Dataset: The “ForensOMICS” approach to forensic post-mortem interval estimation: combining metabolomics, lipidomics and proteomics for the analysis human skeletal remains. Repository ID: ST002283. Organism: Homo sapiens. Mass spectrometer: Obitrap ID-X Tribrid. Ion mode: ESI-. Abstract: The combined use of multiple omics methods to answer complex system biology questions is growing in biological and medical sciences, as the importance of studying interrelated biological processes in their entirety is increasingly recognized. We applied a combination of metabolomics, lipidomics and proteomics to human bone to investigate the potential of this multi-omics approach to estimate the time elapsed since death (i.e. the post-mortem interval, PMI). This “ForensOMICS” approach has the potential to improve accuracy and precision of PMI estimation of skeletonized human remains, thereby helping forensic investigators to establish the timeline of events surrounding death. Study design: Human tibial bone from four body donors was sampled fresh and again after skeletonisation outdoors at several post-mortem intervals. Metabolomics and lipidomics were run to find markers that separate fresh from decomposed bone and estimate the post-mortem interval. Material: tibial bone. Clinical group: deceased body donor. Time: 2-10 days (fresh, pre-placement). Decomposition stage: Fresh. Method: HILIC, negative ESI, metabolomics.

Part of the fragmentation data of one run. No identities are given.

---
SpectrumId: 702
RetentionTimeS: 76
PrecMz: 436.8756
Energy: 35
data:
  78.9509: 520
  98.1121: 536
  100.9611: 560
  118.0324: 490
  150.0204: 554
  164.9268: 999
  186.9379: 903
  204.1099: 605
  221.7449: 634
  369.1818: 697

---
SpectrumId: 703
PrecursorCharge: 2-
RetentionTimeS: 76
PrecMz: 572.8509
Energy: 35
data:
  120.8744: 74
  124.3043: 71
  142.7667: 69
  149.0519: 71
  151.1700: 84
  158.8473: 78
  173.4061: 999
  232.9139: 114
  243.9909: 104
  282.7855: 94
  368.8904: 128
  454.3433: 124
  711.4540: 113
  979.1366: 97

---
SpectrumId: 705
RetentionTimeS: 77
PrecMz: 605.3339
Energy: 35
data:
  88.0469: 160
  100.9330: 999
  115.1252: 160
  115.9200: 391
  158.9746: 479
  175.0589: 195
  382.6714: 182
  387.7840: 185
  553.8085: 179
  573.6854: 178

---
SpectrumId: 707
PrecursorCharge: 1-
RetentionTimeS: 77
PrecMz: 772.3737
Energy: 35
data:
  87.9664: 261
  100.9331: 818
  106.9526: 438
  115.9198: 890
  158.9747: 999
  176.8004: 553
  183.8586: 528
  207.7826: 491
  233.2210: 430
  331.2065: 599
  346.7821: 597
  390.4753: 619
  668.8981: 560

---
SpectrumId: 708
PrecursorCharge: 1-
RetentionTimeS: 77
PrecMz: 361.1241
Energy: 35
data:
  61.9878: 999
  66.4124: 63
  69.4727: 62
  71.1154: 62
  71.5798: 63
  85.8074: 60
  119.8191: 62
  124.4002: 71
  125.9893: 64
  173.4014: 232
  173.4109: 239
  195.5451: 56

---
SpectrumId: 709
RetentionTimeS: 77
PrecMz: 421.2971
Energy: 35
data:
  89.0239: 999
  187.1929: 351
  249.7832: 348
  281.0073: 364
  284.9306: 566
  310.3880: 326
  357.2813: 559
  371.2919: 354

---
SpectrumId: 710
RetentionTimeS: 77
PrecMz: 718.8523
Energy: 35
data:
  106.9484: 469
  174.9566: 999
  191.0221: 529
  225.9984: 501
  242.9437: 586
  310.8708: 772
  310.9306: 973
  428.8894: 592
  635.0868: 514

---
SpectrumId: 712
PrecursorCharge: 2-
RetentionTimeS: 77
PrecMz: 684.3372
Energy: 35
data:
  123.7303: 136
  124.3601: 107
  124.7653: 114
  126.2651: 124
  131.2939: 117
  148.3328: 171
  148.4385: 125
  173.4013: 999
  173.4110: 909
  217.5458: 150
  466.4440: 211
  512.2583: 175
  989.9706: 201

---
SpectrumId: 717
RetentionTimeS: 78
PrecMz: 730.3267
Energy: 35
data:
  100.9336: 828
  115.9208: 398
  158.9759: 936
  192.8313: 344
  237.1350: 381
  476.7359: 380
  488.0491: 377
  542.9987: 403
  552.3362: 392
  563.8831: 347
  594.3835: 400
  678.8122: 354
  681.4147: 346
  684.4371: 999

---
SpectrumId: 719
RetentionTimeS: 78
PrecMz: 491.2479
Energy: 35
data:
  69.9623: 67
  100.9329: 999
  115.9200: 555
  158.9746: 792
  168.2030: 58
  306.8710: 65
  382.3816: 65
  445.3521: 122

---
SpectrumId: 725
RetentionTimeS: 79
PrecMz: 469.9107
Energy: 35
data:
  67.0578: 409
  87.0380: 399
  129.9749: 999
  246.2144: 372
  253.3069: 409
  265.8887: 550
  333.8751: 494
  377.8912: 441
  452.3732: 395

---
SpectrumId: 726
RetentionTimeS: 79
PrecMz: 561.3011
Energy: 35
data:
  112.1352: 511
  112.9850: 999
  236.8037: 462
  368.1524: 582

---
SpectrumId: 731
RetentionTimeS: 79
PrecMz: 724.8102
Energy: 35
data:
  96.0500: 435
  112.9855: 606
  192.0637: 519
  248.8992: 999
  316.8874: 753
  323.7745: 461
  492.2256: 522
  635.4144: 444

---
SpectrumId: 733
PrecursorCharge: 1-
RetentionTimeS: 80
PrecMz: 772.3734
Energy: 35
data:
  97.1044: 143
  100.9330: 348
  106.9759: 170
  111.0050: 152
  113.8845: 141
  115.9201: 467
  116.0158: 150
  158.9748: 999
  309.8430: 252
  462.2859: 328
  529.0684: 291
  561.4066: 295
  594.3815: 487

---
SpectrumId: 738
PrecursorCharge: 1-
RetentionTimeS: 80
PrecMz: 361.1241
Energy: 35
data:
  61.9878: 999
  70.1569: 62
  71.6657: 57
  111.3037: 63
  113.7345: 67
  115.0703: 80
  161.4942: 69
  171.2276: 64
  173.4032: 440
  173.4122: 97
  210.5379: 60

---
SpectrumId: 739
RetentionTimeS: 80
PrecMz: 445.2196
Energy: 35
data:
  68.9952: 404
  112.9849: 999
  127.1649: 50
  303.6856: 48
  414.0650: 43

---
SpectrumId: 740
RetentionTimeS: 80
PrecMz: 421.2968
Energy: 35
data:
  89.0238: 999
  107.0944: 213
  112.8806: 199
  148.9558: 298
  149.1705: 191
  151.0862: 209
  225.7819: 202
  284.9310: 272
  292.2938: 226
  308.0584: 226
  416.5099: 229

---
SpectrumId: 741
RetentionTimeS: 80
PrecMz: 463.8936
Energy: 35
data:
  107.1022: 439
  137.0888: 377
  191.9454: 999
  249.1099: 369
  259.9319: 366
  259.9698: 573
  310.0036: 446
  373.6760: 461
  460.2140: 380

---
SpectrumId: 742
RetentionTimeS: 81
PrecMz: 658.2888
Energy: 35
data:
  100.9330: 78
  107.1211: 55
  132.0366: 58
  158.9744: 110
  191.1137: 62
  229.8717: 53
  277.2234: 53
  375.2376: 133
  462.2839: 64
  473.8510: 57
  480.2956: 999
  612.3918: 628
  649.2094: 63

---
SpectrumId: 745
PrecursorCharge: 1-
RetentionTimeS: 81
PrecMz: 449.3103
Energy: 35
data:
  82.0324: 852
  96.0604: 687
  107.0584: 752
  118.8741: 896
  169.9900: 999
  227.2596: 791
  302.1683: 958

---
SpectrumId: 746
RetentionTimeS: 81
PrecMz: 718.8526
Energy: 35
data:
  115.8574: 311
  149.9908: 284
  174.9563: 999
  192.1209: 309
  334.2148: 309
  378.8568: 336
  446.7458: 307
  446.8457: 370
  502.2123: 331
  672.3620: 448

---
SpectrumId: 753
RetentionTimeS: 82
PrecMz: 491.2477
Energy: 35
data:
  100.9330: 999
  110.9988: 62
  115.9200: 602
  116.9283: 63
  124.8982: 61
  153.9991: 75
  158.9746: 945
  373.1453: 70
  379.9921: 70
  445.3494: 70

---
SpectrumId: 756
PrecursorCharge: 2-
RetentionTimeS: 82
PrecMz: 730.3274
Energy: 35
data:
  139.7483: 69
  153.1819: 68
  158.9747: 147
  173.3990: 204
  173.4084: 999
  217.6160: 79
  300.0671: 85
  552.3344: 135
  585.4250: 131
  594.3854: 112
  684.4305: 254
  962.1089: 106

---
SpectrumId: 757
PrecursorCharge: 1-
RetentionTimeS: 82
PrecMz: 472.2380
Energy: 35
data:
  115.1272: 654
  143.9651: 741
  170.1201: 827
  181.1939: 737
  187.8154: 783
  361.8506: 999
  407.7802: 822

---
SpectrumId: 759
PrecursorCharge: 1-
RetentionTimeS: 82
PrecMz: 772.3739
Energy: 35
data:
  100.9328: 850
  115.9200: 593
  158.9748: 999
  181.8160: 639
  199.8580: 602
  242.1648: 621
  279.2812: 669
  290.2319: 583
  292.8581: 593
  330.3615: 611
  358.9467: 737
  484.6751: 729
  594.3831: 895
  656.2222: 661

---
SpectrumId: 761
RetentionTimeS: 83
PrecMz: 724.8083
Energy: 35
data:
  100.0238: 565
  102.8497: 520
  105.0361: 623
  106.8880: 671
  107.9234: 670
  248.8994: 999
  316.8650: 764
  316.8860: 890
  372.6504: 567
  384.8752: 741
  390.2698: 602
  437.2852: 708
  576.7228: 598

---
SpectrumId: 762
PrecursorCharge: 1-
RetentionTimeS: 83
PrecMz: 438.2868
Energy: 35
data:
  85.0692: 883
  141.0006: 952
  150.1279: 875
  172.0235: 999
  190.9303: 769
  204.1068: 984
  258.1111: 885

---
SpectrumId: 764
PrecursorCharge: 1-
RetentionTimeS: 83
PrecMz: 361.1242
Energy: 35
data:
  61.9878: 999
  116.0876: 81
  252.2914: 73
  348.2521: 71
  353.8780: 74

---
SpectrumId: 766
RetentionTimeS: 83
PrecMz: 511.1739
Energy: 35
data:
  84.8828: 157
  86.0576: 167
  100.9329: 188
  102.9564: 378
  158.9747: 172
  168.9299: 174
  179.1942: 142
  232.0787: 178
  238.9304: 385
  260.8812: 199
  306.9189: 238
  315.0609: 253
  333.0719: 999
  465.1689: 855

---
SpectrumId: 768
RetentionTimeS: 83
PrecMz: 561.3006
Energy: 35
data:
  90.9895: 746
  204.0876: 978
  313.7592: 999
  381.4007: 904

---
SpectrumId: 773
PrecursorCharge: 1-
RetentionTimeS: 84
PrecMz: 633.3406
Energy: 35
data:
  101.9498: 816
  156.0202: 847
  196.1259: 811
  241.9311: 775
  292.7238: 999

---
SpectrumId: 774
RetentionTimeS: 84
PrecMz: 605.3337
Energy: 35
data:
  77.0312: 315
  100.9330: 783
  115.9202: 380
  158.9747: 999
  280.1943: 298
  336.9416: 295
  365.3097: 357
  376.8026: 369
  583.6736: 338
  598.8931: 303

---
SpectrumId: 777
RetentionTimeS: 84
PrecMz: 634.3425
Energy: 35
data:
  140.8400: 922
  142.1371: 919
  226.1176: 838
  289.2970: 850
  350.7572: 999
  383.7495: 982
  577.7007: 865

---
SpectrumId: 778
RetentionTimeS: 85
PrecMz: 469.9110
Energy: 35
data:
  67.9711: 503
  129.9751: 999
  131.8784: 444
  142.8210: 446
  145.8143: 408
  158.0469: 426
  251.0334: 444
  352.0134: 469
  399.3108: 476
  400.7372: 409
  431.3333: 414

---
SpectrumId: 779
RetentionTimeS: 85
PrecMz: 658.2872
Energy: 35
data:
  100.9333: 73
  108.0037: 40
  158.9752: 63
  272.8165: 38
  290.7684: 40
  299.0995: 44
  375.2375: 210
  462.2854: 164
  480.2954: 999
  529.6437: 45
  612.3917: 586

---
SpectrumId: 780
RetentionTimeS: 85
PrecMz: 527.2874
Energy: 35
data:
  159.1317: 151
  186.9286: 572
  254.9158: 721
  276.9066: 176
  322.9025: 569
  355.8537: 162
  390.8286: 236
  390.8878: 194
  391.2325: 999
  481.2820: 515
  515.6039: 162
  519.1255: 161

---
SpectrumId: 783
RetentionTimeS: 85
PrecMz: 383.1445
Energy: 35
data:
  84.0086: 999
  174.1178: 950
  178.8975: 843
  219.9566: 781
  227.9911: 720
  332.0764: 793

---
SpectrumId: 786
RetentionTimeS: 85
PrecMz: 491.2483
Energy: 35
data:
  100.9329: 999
  115.9199: 587
  116.0173: 57
  124.9169: 65
  157.8497: 73
  158.9746: 817
  331.2664: 70
  445.3528: 124

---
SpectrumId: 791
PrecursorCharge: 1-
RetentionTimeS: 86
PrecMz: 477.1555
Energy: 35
data:
  107.0360: 117
  183.1306: 139
  223.8673: 154
  372.8599: 117
  477.1557: 999

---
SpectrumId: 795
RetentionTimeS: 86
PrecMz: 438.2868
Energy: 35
data:
  101.9293: 808
  103.8916: 949
  109.9020: 949
  112.0341: 837
  118.0061: 999
  159.1124: 838
  162.1519: 851
  193.1450: 940
  234.8366: 884
  318.8150: 838
  413.7608: 887

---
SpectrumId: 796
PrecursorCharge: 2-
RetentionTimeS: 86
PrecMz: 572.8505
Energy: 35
data:
  168.5467: 108
  173.4025: 999
  173.4118: 310
  313.1819: 103
  394.7718: 103
  394.9947: 104
  462.0255: 114
  464.2304: 102
  480.2946: 244
  483.3232: 113
  526.3355: 331
  856.3825: 124
  992.9459: 129
  1092.5554: 132

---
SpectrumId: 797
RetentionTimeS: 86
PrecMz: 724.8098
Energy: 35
data:
  124.9111: 679
  127.9859: 680
  131.0213: 534
  187.9497: 561
  213.0392: 652
  244.0318: 594
  248.9001: 999
  296.8021: 576
  297.7514: 552
  328.3357: 627
  353.3935: 623
  452.8619: 753
  568.3693: 672

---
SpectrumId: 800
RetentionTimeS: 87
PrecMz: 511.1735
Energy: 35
data:
  98.9877: 94
  102.9561: 149
  112.9851: 146
  158.9749: 121
  188.2227: 100
  219.8657: 99
  225.9986: 128
  228.0145: 147
  248.0075: 97
  315.0611: 351
  321.3366: 112
  333.0719: 999
  336.3905: 97
  465.1684: 628

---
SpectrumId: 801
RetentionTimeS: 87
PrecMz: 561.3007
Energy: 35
data:
  134.1371: 980
  143.9111: 939
  288.9341: 999
  400.8505: 887
  402.1195: 912
  449.9409: 899

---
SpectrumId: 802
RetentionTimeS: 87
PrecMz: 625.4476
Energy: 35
data:
  107.1104: 341
  182.0346: 421
  220.1458: 478
  221.1535: 801
  236.1039: 845
  293.1744: 999
  315.0612: 508
  342.9819: 300
  447.1587: 615
  579.2525: 490

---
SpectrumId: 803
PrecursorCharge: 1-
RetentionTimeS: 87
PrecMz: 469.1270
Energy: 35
data:
  78.9932: 195
  90.9510: 216
  124.9486: 284
  179.0742: 258
  260.9969: 251
  263.8846: 234
  315.0610: 433
  333.0721: 999
  423.1213: 837

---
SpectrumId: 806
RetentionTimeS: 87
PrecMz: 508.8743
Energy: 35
data:
  107.0697: 384
  110.0278: 340
  174.9548: 688
  304.9129: 999
  447.0769: 382
  447.7555: 348

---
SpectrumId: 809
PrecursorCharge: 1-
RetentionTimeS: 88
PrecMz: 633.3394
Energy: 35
data:
  97.0726: 783
  107.0823: 785
  120.0603: 791
  124.0983: 814
  255.1322: 847
  287.9283: 826
  355.8952: 990
  478.0309: 999
  618.9304: 883

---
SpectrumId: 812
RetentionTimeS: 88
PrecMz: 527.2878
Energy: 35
data:
  101.9987: 109
  151.0607: 105
  186.9285: 364
  198.1465: 151
  251.1277: 101
  254.9155: 334
  305.0186: 103
  322.9023: 252
  359.6765: 128
  391.2326: 999
  430.0827: 123
  481.2827: 653

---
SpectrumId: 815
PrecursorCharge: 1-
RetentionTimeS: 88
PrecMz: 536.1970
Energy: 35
data:
  108.0414: 198
  225.9985: 594
  235.1839: 202
  293.8295: 189
  358.0946: 999
  490.1920: 510
  531.5312: 219

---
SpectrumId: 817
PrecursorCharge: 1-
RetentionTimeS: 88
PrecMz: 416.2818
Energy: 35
data:
  66.0612: 93
  67.8213: 98
  84.0085: 429
  93.3218: 105
  116.5958: 106
  125.7476: 99
  157.4475: 93
  173.4050: 999
  212.6516: 105
  225.2219: 105
  269.5032: 106

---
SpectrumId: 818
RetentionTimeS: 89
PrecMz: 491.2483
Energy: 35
data:
  74.8759: 59
  81.8846: 65
  100.9330: 999
  115.9201: 617
  158.9746: 785
  224.9442: 71
  235.8597: 67
  317.3015: 77
  331.2649: 98
  416.7336: 70
  445.3516: 145
  445.5212: 77

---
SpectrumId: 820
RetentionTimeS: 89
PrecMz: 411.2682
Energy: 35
data:
  67.4243: 142
  75.6958: 171
  81.4616: 153
  90.7664: 172
  91.4000: 152
  113.0577: 170
  114.6150: 172
  132.6796: 150
  157.5821: 171
  173.4083: 999
  174.4050: 154
  187.6205: 207
  195.1079: 178
  314.8760: 156

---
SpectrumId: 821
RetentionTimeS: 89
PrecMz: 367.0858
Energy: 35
data:
  140.1855: 516
  295.1017: 628
  323.0962: 999
  367.0840: 574

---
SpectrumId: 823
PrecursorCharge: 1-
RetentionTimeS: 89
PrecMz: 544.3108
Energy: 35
data:
  100.9866: 55
  124.9168: 68
  184.0419: 67
  219.9961: 59
  237.7817: 48
  237.8631: 56
  252.8699: 49
  307.0734: 51
  376.2387: 98
  392.2378: 58
  463.2872: 93
  481.2570: 76
  481.2975: 768
  499.3082: 999

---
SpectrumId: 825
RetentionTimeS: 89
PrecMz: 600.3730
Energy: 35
data:
  169.7939: 675
  315.3350: 581
  431.9050: 584
  480.2973: 999

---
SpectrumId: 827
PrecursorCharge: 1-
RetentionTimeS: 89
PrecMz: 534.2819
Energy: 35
data:
  77.0599: 779
  107.0788: 659
  126.0321: 656
  144.9334: 656
  158.1952: 762
  311.9889: 722
  407.1371: 992
  496.7158: 799
  530.8661: 999

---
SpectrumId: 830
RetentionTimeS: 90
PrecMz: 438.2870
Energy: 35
data:
  66.0331: 825
  77.9977: 735
  138.8923: 901
  203.8875: 944
  225.8401: 888
  276.0934: 999

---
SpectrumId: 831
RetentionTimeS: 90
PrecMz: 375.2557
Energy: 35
data:
  102.9563: 999
  107.0811: 309
  108.0738: 317
  170.9437: 395
  186.1875: 322
  240.0208: 348
  357.0780: 338

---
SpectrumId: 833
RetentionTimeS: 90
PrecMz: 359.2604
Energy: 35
data:
  85.0405: 439
  101.9243: 389
  131.0480: 355
  137.9512: 389
  141.8961: 388
  179.0207: 492
  280.2373: 453
  296.9459: 435
  331.2660: 999
